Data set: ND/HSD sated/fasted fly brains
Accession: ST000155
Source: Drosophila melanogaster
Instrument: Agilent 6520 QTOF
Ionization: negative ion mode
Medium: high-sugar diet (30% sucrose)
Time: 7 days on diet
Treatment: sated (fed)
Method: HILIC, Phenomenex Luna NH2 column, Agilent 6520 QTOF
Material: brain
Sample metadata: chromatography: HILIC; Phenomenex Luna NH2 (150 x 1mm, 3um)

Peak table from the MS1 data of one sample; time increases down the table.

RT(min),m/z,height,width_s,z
0.14,199.168,7.9e2,12,-
0.15,177.037,9.0e2,13,-
0.19,253.019,7.7e2,13,-
0.25,119.975,6.6e2,26,-
0.29,208.071,1.6e3,13,-
0.29,270.878,1.5e3,13,-
0.29,176.929,1.1e3,37,-
0.29,212.076,6.4e2,14,-
0.30,435.082,1.6e3,7,-
0.32,177.041,1.0e3,53,-
0.32,227.199,8.1e2,8,-
0.34,120.035,6.9e2,11,-
0.34,330.914,6.4e2,16,-
0.35,310.904,1.3e3,4,-
0.35,398.864,8.6e2,22,-
0.35,209.068,7.8e2,44,-
0.37,293.888,7.1e2,25,-
0.39,208.069,1.7e3,30,-
0.40,958.979,8.7e2,8,-
0.42,475.845,7.3e2,17,-
0.44,212.071,8.1e2,8,-
0.45,247.050,1.3e3,12,-
0.47,310.900,1.1e3,4,-
0.47,330.917,6.3e2,7,-
0.50,338.896,1.1e3,60,-
0.52,235.181,8.9e2,20,-
0.55,212.915,8.2e2,34,-
0.57,997.009,1.4e3,15,1
0.59,199.169,7.4e2,13,-
0.60,234.924,1.4e3,11,-
0.60,310.901,1.2e3,61,-
0.62,150.939,8.9e2,8,-
0.64,354.850,6.4e2,20,-
0.65,364.889,7.8e2,53,-
0.65,397.868,7.4e2,17,-
0.65,293.886,6.7e2,11,-
0.69,186.974,7.3e2,14,-
0.69,214.913,7.2e2,22,-
0.69,287.914,6.9e2,11,-
0.70,150.936,8.5e2,32,-
0.72,176.979,7.5e2,10,-
0.74,274.881,6.5e2,28,-
0.80,121.028,9.0e2,15,-
0.80,212.075,7.2e2,35,-
0.84,318.887,6.4e2,59,-
0.85,435.085,1.0e3,12,-
0.85,205.159,6.8e2,15,-
0.89,235.180,8.1e2,19,-
0.90,253.020,7.4e2,43,-
0.94,176.983,8.4e2,12,-
0.94,209.064,6.4e2,6,-
0.94,314.900,6.3e2,9,-
0.97,135.971,6.5e2,59,-
0.99,212.917,6.9e2,5,-
1.00,233.045,1.5e3,67,-
1.00,198.954,6.4e2,17,-
1.02,312.903,7.8e2,10,-
1.02,209.936,6.4e2,9,-
1.04,352.853,7.9e2,17,-
1.04,176.929,7.7e2,13,-
1.04,417.073,7.3e2,40,-
1.05,1042.039,1.0e3,7,-
1.05,199.168,8.4e2,24,-
1.05,1031.977,8.0e2,22,-
1.05,261.058,7.7e2,8,-
1.09,214.911,7.9e2,32,-
1.10,150.937,8.7e2,20,-
1.10,205.160,7.6e2,18,-
1.15,227.204,7.8e2,9,-
1.15,358.878,7.2e2,20,-
1.17,270.880,1.6e3,61,-
1.17,134.972,1.1e3,17,-
1.19,122.967,6.7e2,47,-
1.19,235.184,6.6e2,16,-
1.20,285.097,1.6e3,16,-
1.22,997.015,1.5e3,85,-
1.22,177.039,9.0e2,6,-
1.25,196.903,6.7e2,23,-
1.25,723.484,6.4e2,25,-
1.30,208.071,1.9e3,68,-
1.30,254.904,1.0e3,31,-
1.30,212.913,6.4e2,24,-
1.32,152.932,8.1e2,19,-
1.34,186.973,8.0e2,47,-
1.34,150.935,8.0e2,18,-
1.35,312.905,8.9e2,19,-
1.37,261.056,6.7e2,25,-
1.39,120.038,1.3e3,33,-
1.39,121.030,8.6e2,14,-
1.40,358.880,7.2e2,29,-
1.45,287.911,6.8e2,11,-
1.49,247.046,1.7e3,23,-
1.52,176.930,8.7e2,25,-
1.54,235.182,8.9e2,31,-
1.54,281.249,7.4e2,15,-
1.57,609.559,2.0e3,8,-
1.57,637.587,1.7e3,7,1
1.57,610.553,1.2e3,10,-
1.57,654.586,8.8e2,6,-
1.57,581.526,8.8e2,10,-
